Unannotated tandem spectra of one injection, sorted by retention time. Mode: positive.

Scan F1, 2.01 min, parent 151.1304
{91.0576, 12} {110.0077, 13} {111.0078, 20} {119.0125, 16} {122.0122, 13}
{128.0155, 10} {129.0195, 13} {130.0138, 11} {132.0018, 35} {134.0967, 51}
{135.1043, 100} {136.1074, 29} {137.1391, 8} {149.1104, 13} {151.1321, 55}

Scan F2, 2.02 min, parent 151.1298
{86.0649, 3} {91.0500, 8} {107.0677, 9} {107.0841, 5} {110.9742, 6}
{115.9580, 8} {119.0777, 7} {120.0807, 9} {121.0873, 6} {130.0183, 6}
{131.9247, 5} {132.0016, 12} {134.0944, 37} {134.9570, 7} {135.1046, 100}
{135.1745, 3} {136.0807, 4} {136.1080, 22} {149.0205, 6} {151.1280, 25}

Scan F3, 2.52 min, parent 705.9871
{226.2628, 7} {268.1722, 10} {301.9716, 16} {303.0966, 13} {371.9508, 10}
{402.9113, 8} {406.1296, 12} {411.0455, 6} {451.9876, 6} {469.3681, 11}
{488.9275, 14} {489.9445, 11} {504.3751, 15} {519.8905, 9} {522.4622, 21}
{553.6992, 8} {560.1335, 11} {582.0005, 12} {595.6092, 10} {599.6182, 7}
{600.5640, 17} {602.0223, 10} {603.0099, 10} {622.0257, 10} {623.0007, 7}
{624.0538, 11} {632.3541, 12} {644.0091, 100} {645.0062, 24} {646.0198, 6}
{655.1215, 11} {657.9847, 9} {658.9731, 9} {668.8342, 6} {685.0309, 15}
{705.9779, 22}

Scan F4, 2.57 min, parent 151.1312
{105.0529, 10} {106.0589, 8} {110.9721, 8} {116.9287, 6} {118.0612, 4}
{120.0836, 8} {132.0037, 18} {132.0756, 9} {134.0962, 47} {135.1030, 100}
{136.1068, 11} {146.9939, 9} {148.1084, 4} {148.9743, 7} {151.1296, 31}

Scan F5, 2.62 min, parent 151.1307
{90.9779, 9} {92.9264, 4} {93.0665, 6} {106.0057, 9} {107.0945, 5}
{110.0036, 6} {110.9784, 12} {111.0099, 11} {118.9235, 8} {120.0800, 16}
{121.0841, 10} {124.0165, 9} {126.9683, 6} {129.0285, 7} {131.9247, 8}
{131.9590, 3} {132.0056, 15} {134.0959, 34} {135.1031, 100} {136.1057, 34}
{151.1281, 32}

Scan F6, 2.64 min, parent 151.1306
{111.1063, 11} {116.9287, 8} {117.0665, 8} {118.0634, 11} {120.0794, 29}
{121.0863, 10} {122.0957, 9} {123.0079, 7} {124.0187, 12} {128.0155, 13}
{129.0172, 9} {132.0017, 17} {133.0013, 7} {133.0793, 12} {134.0945, 100}
{134.1375, 9} {135.1032, 90} {136.1070, 10} {137.9841, 5} {143.9908, 7}
{148.1146, 7} {148.9355, 11} {151.1302, 45}

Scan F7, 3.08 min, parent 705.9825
{135.0056, 14} {239.1585, 10} {267.9831, 13} {318.0543, 8} {337.1658, 6}
{340.9551, 10} {365.9642, 13} {373.2799, 6} {391.9648, 8} {402.0887, 14}
{415.9625, 12} {421.1743, 9} {432.9739, 10} {433.4544, 6} {441.1412, 6}
{470.7747, 8} {510.2112, 11} {513.2276, 9} {517.9998, 10} {567.8421, 6}
{582.0244, 11} {585.9103, 12} {602.0076, 12} {614.2484, 5} {620.9352, 8}
{622.0218, 9} {623.0348, 6} {635.4958, 11} {638.0470, 6} {641.8027, 6}
{644.0149, 100} {644.8214, 5} {645.0118, 34} {645.9944, 8} {648.2777, 10}
{705.9750, 12}

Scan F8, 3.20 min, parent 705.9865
{134.9986, 7} {240.9871, 8} {338.9259, 9} {343.9641, 9} {359.2224, 8}
{372.8956, 14} {396.9174, 9} {399.4830, 11} {415.9747, 7} {476.9613, 8}
{496.0337, 8} {504.4242, 9} {509.0970, 7} {515.2224, 7} {519.9871, 10}
{532.1001, 10} {532.2103, 7} {536.2307, 10} {540.0071, 8} {541.4649, 7}
{542.7578, 8} {557.0807, 7} {561.2504, 8} {561.7549, 8} {582.0052, 15}
{585.2265, 8} {604.7118, 7} {614.9787, 7} {615.1860, 9} {622.0219, 9}
{644.0093, 100} {645.0146, 18} {646.0005, 9} {648.2220, 8} {660.9312, 9}
{682.5016, 7}

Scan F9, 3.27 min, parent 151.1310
{98.9333, 12} {107.9488, 10} {108.0502, 6} {120.0853, 9} {121.0841, 10}
{122.0606, 10} {122.0958, 6} {127.9614, 9} {131.9970, 16} {133.0862, 8}
{134.0961, 41} {135.1032, 100} {135.8371, 8} {136.1072, 9} {136.9271, 6}
{148.1115, 11} {151.1302, 20}

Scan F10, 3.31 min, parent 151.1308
{93.0761, 6} {94.0637, 4} {95.0488, 4} {105.0693, 4} {107.0698, 6}
{110.9072, 5} {110.9730, 7} {116.0481, 2} {119.0690, 3} {120.0804, 8}
{123.9656, 3} {131.9979, 3} {133.0865, 5} {134.0944, 18} {135.1028, 100}
{136.1056, 16} {136.9481, 4} {149.1154, 3} {151.1278, 10}

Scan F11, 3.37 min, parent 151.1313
{106.0672, 10} {107.0677, 12} {120.0777, 26} {122.0584, 10} {122.0910, 8}
{128.9835, 11} {132.0015, 12} {134.0955, 51} {134.9363, 13} {135.0242, 8}
{135.1035, 100} {136.1054, 9} {136.9667, 11} {151.1304, 61}

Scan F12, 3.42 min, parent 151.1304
{85.0341, 7} {107.0368, 4} {107.0945, 10} {108.0833, 6} {109.0517, 7}
{113.9565, 8} {116.9309, 5} {118.0700, 8} {120.0826, 19} {120.9024, 7}
{127.9885, 8} {132.0023, 11} {134.0661, 6} {134.0963, 55} {135.1029, 100}
{136.1052, 22} {151.1299, 36}

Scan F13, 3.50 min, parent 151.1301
{105.0285, 8} {107.0709, 6} {110.0057, 7} {110.9724, 7} {116.9288, 7}
{120.0775, 16} {122.0959, 5} {128.9450, 3} {132.0003, 9} {133.0863, 6}
{133.9671, 7} {134.0970, 54} {135.0219, 6} {135.1025, 100} {136.1028, 7}
{148.1115, 6} {149.1276, 5} {151.1301, 19}

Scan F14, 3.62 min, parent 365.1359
{152.9480, 9} {153.8897, 10} {154.9506, 11} {172.1189, 13} {177.0256, 7}
{185.0451, 9} {200.9141, 11} {205.0367, 12} {210.9898, 6} {211.9593, 14}
{233.9552, 8} {237.2115, 12} {238.9557, 8} {244.0993, 14} {248.9176, 11}
{250.8965, 10} {250.9375, 14} {251.0794, 11} {251.9411, 11} {257.9501, 14}
{319.1915, 10} {322.2210, 12} {322.9896, 9} {323.2185, 9} {326.0945, 10}
{326.9252, 14} {333.9399, 10} {337.1188, 9} {340.8931, 7} {342.1620, 12}
{342.2466, 10} {343.8981, 12} {345.1615, 11} {346.3309, 7} {353.9427, 10}
{365.1324, 100}

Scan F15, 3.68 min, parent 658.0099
{169.1009, 92} {332.9586, 78} {346.9904, 78} {347.9995, 70} {358.8608, 94}
{402.8638, 36} {403.9871, 100} {421.9839, 48} {441.9280, 67} {453.9620, 36}
{458.8259, 43} {460.9001, 71} {470.9912, 51} {483.9460, 76} {485.8787, 87}
{488.9412, 57} {501.0022, 56} {525.0588, 70} {532.8585, 71} {550.1136, 60}
{559.9457, 63} {560.3838, 76} {594.9106, 44} {595.1824, 43} {596.8928, 36}
{602.0286, 71} {618.1174, 65} {622.0276, 62} {636.5305, 78} {639.2297, 83}
{641.0022, 56} {644.0189, 81} {653.2540, 36}

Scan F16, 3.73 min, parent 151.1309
{91.0596, 6} {106.0611, 5} {107.0728, 8} {109.0539, 5} {110.9764, 6}
{111.0121, 6} {116.0267, 3} {120.0792, 12} {121.0796, 6} {122.1025, 4}
{123.0985, 5} {129.0196, 6} {132.0029, 3} {132.0734, 5} {133.0060, 6}
{133.0840, 5} {134.0957, 56} {135.1040, 100} {136.1071, 17} {139.0617, 4}
{144.9886, 4} {148.1119, 7} {151.1300, 28}

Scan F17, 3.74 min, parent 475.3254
{183.0067, 12} {183.9962, 15} {283.9271, 7} {290.9452, 13} {302.9618, 5}
{320.9789, 12} {341.2385, 8} {350.9275, 9} {355.9862, 7} {357.0873, 13}
{361.0017, 14} {366.9781, 9} {371.9742, 12} {390.9730, 8} {397.8899, 12}
{403.2034, 9} {409.0872, 10} {411.2396, 10} {416.2310, 9} {424.9572, 13}
{429.9814, 6} {434.7362, 13} {435.4627, 10} {443.1673, 10} {450.0143, 7}
{454.9081, 6} {457.3138, 8} {461.1308, 7} {475.3244, 100}

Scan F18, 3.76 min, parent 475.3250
{164.0077, 8} {208.0169, 7} {232.9851, 6} {296.9163, 7} {305.9761, 7}
{311.0588, 5} {312.9924, 6} {314.8789, 7} {315.8933, 6} {317.1255, 7}
{319.0884, 8} {326.2202, 9} {329.1925, 6} {332.9768, 4} {333.9762, 5}
{347.6543, 8} {367.0086, 10} {402.0333, 8} {403.2313, 6} {408.1338, 6}
{412.4634, 7} {424.9285, 7} {428.9518, 7} {439.9596, 6} {457.3223, 5}
{467.9769, 3} {473.0537, 5} {475.3237, 100}

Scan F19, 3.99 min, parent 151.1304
{95.0857, 6} {105.0285, 6} {105.0571, 6} {106.0652, 7} {109.0393, 9}
{118.0636, 6} {120.0783, 5} {122.0607, 7} {122.0981, 8} {129.0219, 7}
{130.0639, 9} {131.9774, 3} {132.0009, 4} {134.0946, 67} {135.1035, 100}
{136.1052, 28} {136.1575, 3} {137.0507, 5} {144.0005, 5} {146.0546, 3}
{151.1290, 36}

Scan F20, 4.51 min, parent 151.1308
{96.0760, 6} {96.9382, 6} {106.0642, 12} {107.0698, 5} {110.0093, 6}
{110.9764, 7} {111.0204, 8} {112.0145, 6} {112.8438, 5} {119.0712, 6}
{120.0801, 21} {123.0123, 9} {123.0653, 8} {128.0200, 8} {128.9833, 6}
{130.9664, 7} {132.0802, 8} {134.0966, 23} {134.1191, 9} {134.9294, 5}
{135.1042, 100} {136.1073, 10} {137.0972, 4} {149.0206, 6} {151.1297, 27}

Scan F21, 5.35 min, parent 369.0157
{150.9827, 78} {188.9558, 76} {194.0065, 61} {227.9755, 69} {243.0307, 69}
{247.9262, 59} {258.8585, 82} {266.9102, 91} {267.9344, 61} {272.0614, 80}
{272.9945, 69} {276.9117, 86} {299.9795, 97} {300.9420, 74} {307.9286, 74}
{308.9947, 61} {310.9323, 72} {313.9382, 70} {320.0417, 59} {322.1208, 61}
{325.9505, 57} {328.0090, 55} {330.9858, 61} {340.0005, 97} {349.0098, 80}
{353.9483, 62} {358.0074, 86} {360.0152, 100}

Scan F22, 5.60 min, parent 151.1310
{107.0842, 5} {110.0120, 4} {117.0580, 4} {118.0679, 8} {120.0800, 17}
{122.0958, 3} {128.0246, 4} {132.0011, 6} {133.0863, 3} {134.0958, 46}
{134.1422, 2} {135.1033, 100} {136.1058, 25} {136.1737, 2} {137.1119, 9}
{137.1779, 3} {142.9421, 3} {149.1761, 4} {151.1302, 31}

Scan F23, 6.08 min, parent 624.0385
{167.9330, 1} {246.9232, 2} {247.9303, 1} {248.9136, 2} {269.9348, 1}
{269.9959, 1} {287.9466, 1} {289.9423, 2} {292.9202, 1} {309.9496, 1}
{329.9566, 1} {331.9548, 5} {333.9491, 3} {349.9599, 2} {350.9513, 1}
{351.9597, 4} {352.9479, 2} {371.9663, 1} {373.9596, 2} {391.9704, 2}
{393.9711, 6} {413.9757, 4} {415.9745, 3} {434.9845, 1} {455.9861, 4}
{457.9878, 1} {475.9989, 8} {477.9872, 7} {478.9868, 2} {496.0032, 2}
{540.0034, 14} {541.0126, 3} {558.0139, 5} {559.0159, 1} {622.0290, 100}
{624.0294, 3}

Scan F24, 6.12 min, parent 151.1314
{90.9741, 3} {91.0538, 3} {93.0695, 3} {94.0733, 4} {103.0088, 5}
{106.0676, 4} {107.0739, 3} {108.0812, 4} {108.9873, 3} {110.0078, 3}
{110.9784, 3} {117.0665, 3} {119.0690, 3} {120.0808, 15} {122.0980, 3}
{132.0012, 5} {132.0779, 5} {133.9279, 3} {134.0958, 38} {135.1037, 100}
{136.1070, 27} {138.0566, 2} {138.0964, 6} {148.1230, 5} {151.1305, 25}

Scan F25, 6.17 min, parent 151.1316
{105.9606, 2} {106.0626, 3} {108.0792, 2} {117.0708, 3} {118.0650, 4}
{119.0694, 3} {120.0795, 12} {122.0980, 2} {128.0161, 3} {132.0070, 2}
{132.0839, 3} {134.0385, 2} {134.0953, 30} {134.9409, 2} {135.1038, 100}
{135.1583, 1} {136.1076, 12} {137.1101, 2} {137.1275, 3} {148.1133, 2}
{151.1307, 16}

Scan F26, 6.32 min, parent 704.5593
{123.1139, 12} {135.0033, 10} {154.0723, 8} {351.3823, 20} {358.9171, 16}
{389.8441, 12} {410.7713, 18} {416.0033, 20} {441.2209, 12} {442.9532, 19}
{454.9544, 10} {471.9459, 14} {494.9308, 20} {502.9504, 16} {506.9082, 9}
{522.0120, 14} {525.9161, 27} {563.5207, 11} {597.5683, 16} {620.0977, 9}
{622.0220, 15} {629.8993, 11} {631.9089, 11} {642.9531, 11} {643.7911, 10}
{644.0190, 100} {645.0120, 55} {646.0057, 5} {646.3488, 12} {655.8707, 13}
{667.1985, 7} {685.0936, 11}

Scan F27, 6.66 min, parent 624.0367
{186.9607, 2} {247.9294, 1} {269.9383, 2} {270.9792, 1} {271.9346, 1}
{274.9279, 1} {289.9439, 2} {290.9280, 2} {291.9359, 1} {292.9221, 2}
{307.9522, 1} {309.9506, 2} {329.9568, 2} {331.9500, 3} {349.9609, 2}
{351.9599, 1} {352.9395, 1} {373.9620, 2} {393.9676, 6} {394.9747, 2}
{395.9680, 2} {411.9779, 2} {413.9778, 3} {414.9645, 1} {415.9729, 3}
{455.9891, 4} {457.9825, 2} {475.9914, 5} {477.9882, 7} {478.9811, 2}
{494.0113, 2} {540.0062, 11} {541.0104, 3} {558.0152, 5} {622.0291, 100}
{624.0274, 3}

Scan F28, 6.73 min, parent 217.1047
{101.9531, 13} {102.9826, 15} {133.9670, 10} {137.9911, 14} {148.8967, 11}
{153.0119, 14} {156.9662, 13} {158.0227, 13} {158.9271, 14} {170.0052, 12}
{172.0353, 6} {174.9924, 15} {178.9904, 12} {190.1669, 12} {190.9444, 7}
{217.1021, 100}

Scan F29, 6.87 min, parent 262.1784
{101.9539, 31} {115.9494, 28} {128.9833, 27} {129.8868, 23} {155.0769, 20}
{163.9923, 20} {183.1278, 27} {188.9230, 22} {190.9939, 28} {192.9435, 22}
{197.9796, 23} {197.9992, 29} {199.0058, 35} {199.9925, 22} {200.9252, 21}
{201.0804, 24} {213.8933, 22} {216.9663, 19} {219.9667, 18} {220.0080, 25}
{221.9903, 15} {224.1692, 19} {233.1277, 16} {234.1225, 15} {236.9447, 15}
{241.8871, 20} {259.1115, 29} {262.1775, 100}

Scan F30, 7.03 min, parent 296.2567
{97.0676, 14} {113.9608, 7} {153.1301, 10} {183.0201, 10} {191.0930, 15}
{191.1756, 10} {198.9694, 10} {216.9663, 13} {239.2357, 9} {246.0027, 12}
{246.1026, 12} {250.0208, 11} {252.9433, 8} {257.2473, 14} {263.9781, 7}
{276.9283, 12} {279.9304, 5} {296.2545, 100}

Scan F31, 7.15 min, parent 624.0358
{129.9413, 1} {185.9504, 1} {245.9368, 1} {247.9308, 1} {247.9957, 1}
{250.9753, 1} {269.9353, 2} {289.9426, 2} {291.9376, 1} {311.9472, 1}
{331.9518, 3} {332.9404, 2} {353.9506, 1} {373.9598, 2} {393.9694, 4}
{395.9576, 1} {411.9813, 1} {413.9771, 4} {415.9704, 4} {455.9847, 4}
{475.9901, 4} {476.9971, 1} {477.9889, 10} {478.9739, 1} {495.9998, 1}
{540.0062, 8} {541.0095, 1} {558.0134, 3} {602.0262, 1} {622.0293, 100}
{624.0305, 4}

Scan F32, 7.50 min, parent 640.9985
{232.9334, 72} {313.0381, 100} {332.9295, 65} {344.9174, 69} {388.6781, 92}
{391.7957, 57} {449.9424, 71} {464.9250, 52} {469.8817, 62} {488.9762, 74}
{495.2454, 63} {522.2169, 97} {532.5460, 60} {542.9252, 69} {550.8746, 40}
{554.0602, 57} {557.9129, 94} {561.9913, 43} {574.8738, 68} {576.0004, 69}
{591.9481, 74} {599.1654, 43} {602.9321, 42} {611.1405, 63} {623.3335, 54}
{637.0125, 69}

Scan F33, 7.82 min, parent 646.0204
{128.9156, 6} {133.0863, 6} {222.9938, 5} {233.0731, 5} {260.1570, 6}
{267.9507, 4} {269.8305, 6} {311.9685, 4} {323.2291, 4} {341.2347, 7}
{379.8844, 4} {388.0387, 4} {409.0146, 7} {437.9746, 5} {453.8812, 8}
{466.3765, 5} {483.7750, 5} {489.8611, 5} {497.8752, 6} {499.9779, 4}
{505.8470, 4} {511.9844, 5} {512.9260, 6} {527.1402, 6} {534.8815, 5}
{543.0178, 4} {547.9309, 4} {560.8265, 6} {573.9865, 5} {574.5731, 4}
{575.8857, 4} {582.9374, 5} {585.9927, 5} {598.9072, 4} {644.0134, 100}
{644.3318, 5}

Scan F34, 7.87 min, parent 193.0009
{95.0477, 25} {97.9934, 10} {109.9577, 12} {121.0280, 21} {123.9634, 11}
{131.0074, 11} {139.0148, 6} {139.0349, 10} {139.0546, 14} {139.0781, 9}
{146.9940, 16} {149.0604, 26} {149.9355, 10} {150.9705, 11} {151.0977, 7}
{154.9555, 6} {154.9729, 6} {158.0853, 15} {167.0691, 100} {168.0104, 5}
{168.0724, 11} {175.1162, 13} {176.0286, 10} {178.0836, 10}

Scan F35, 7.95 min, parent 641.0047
{135.0033, 30} {226.9550, 39} {259.9740, 42} {295.0329, 37} {335.8809, 39}
{337.2757, 44} {361.9399, 63} {388.9370, 53} {413.9641, 62} {437.8538, 45}
{442.3127, 42} {457.9436, 47} {482.9174, 62} {512.9394, 60} {519.2375, 55}
{525.3869, 42} {527.4509, 74} {528.9603, 39} {531.0312, 32} {534.0415, 57}
{539.9288, 35} {539.9982, 31} {550.3560, 51} {553.0299, 96} {559.8324, 51}
{561.0055, 49} {580.8970, 47} {585.0295, 45} {595.1384, 69} {599.9303, 26}
{601.0081, 45} {602.0136, 100} {619.9987, 42} {632.9751, 40} {634.3979, 29}
{639.3552, 31}

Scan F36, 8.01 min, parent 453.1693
{157.1009, 10} {169.0439, 9} {208.1288, 8} {254.0778, 7} {287.0746, 6}
{291.9236, 11} {296.1964, 9} {296.9711, 9} {298.0455, 24} {311.9474, 6}
{321.9030, 12} {323.2292, 12} {341.7865, 6} {347.9215, 10} {366.9704, 9}
{367.8860, 9} {369.2271, 8} {372.9420, 14} {377.9823, 14} {383.2628, 8}
{383.9372, 10} {393.0258, 8} {407.2416, 8} {411.0055, 6} {415.0096, 9}
{425.7945, 5} {428.4722, 11} {430.1546, 10} {438.3705, 6} {453.1668, 100}

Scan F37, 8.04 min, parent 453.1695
{114.0925, 11} {128.9788, 10} {134.0270, 9} {186.9967, 13} {201.9110, 8}
{242.9221, 9} {280.9229, 7} {282.0186, 16} {313.1965, 8} {317.9339, 11}
{322.9322, 9} {323.2219, 8} {326.9394, 10} {341.2273, 23} {341.8526, 8}
{342.2512, 10} {345.2242, 11} {346.8790, 8} {349.0323, 13} {352.9622, 7}
{362.3755, 16} {367.0122, 9} {369.2422, 7} {377.2590, 7} {384.6979, 13}
{387.9485, 14} {388.9095, 10} {392.8758, 8} {396.8860, 12} {406.4788, 10}
{411.0497, 10} {411.8693, 9} {421.4892, 8} {429.9193, 8} {448.7947, 13}
{453.1656, 100}

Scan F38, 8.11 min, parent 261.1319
{143.8859, 7} {146.9940, 7} {170.1169, 8} {180.9877, 12} {198.0077, 8}
{203.1390, 20} {219.1425, 9} {220.0259, 8} {222.1834, 8} {238.0428, 7}
{238.9403, 10} {244.9956, 5} {248.0736, 10} {248.1300, 7} {258.9226, 9}
{259.0924, 5} {259.1245, 8} {259.1767, 9} {259.2792, 14} {261.1295, 100}

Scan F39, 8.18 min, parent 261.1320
{101.9472, 7} {118.9323, 5} {143.9313, 6} {146.9917, 5} {183.9584, 8}
{194.1037, 6} {198.9611, 5} {199.0650, 7} {203.1398, 17} {204.1400, 7}
{204.8857, 7} {204.9342, 5} {219.1198, 8} {220.1588, 7} {222.0261, 10}
{223.1901, 5} {226.9911, 6} {228.9594, 7} {237.0675, 4} {241.0245, 8}
{254.9542, 3} {256.8677, 5} {258.2699, 5} {259.2783, 4} {261.1312, 100}

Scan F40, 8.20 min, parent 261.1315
{99.0721, 8} {149.0110, 10} {170.0106, 8} {178.1608, 7} {181.0842, 8}
{184.9531, 8} {185.1020, 9} {204.1315, 7} {216.0002, 8} {219.1059, 9}
{220.9184, 9} {222.1804, 11} {237.9416, 6} {259.2848, 13} {261.1282, 100}

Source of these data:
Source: Streptococcus pneumoniae
Mass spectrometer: maXis
Material: biofilm extract
Title: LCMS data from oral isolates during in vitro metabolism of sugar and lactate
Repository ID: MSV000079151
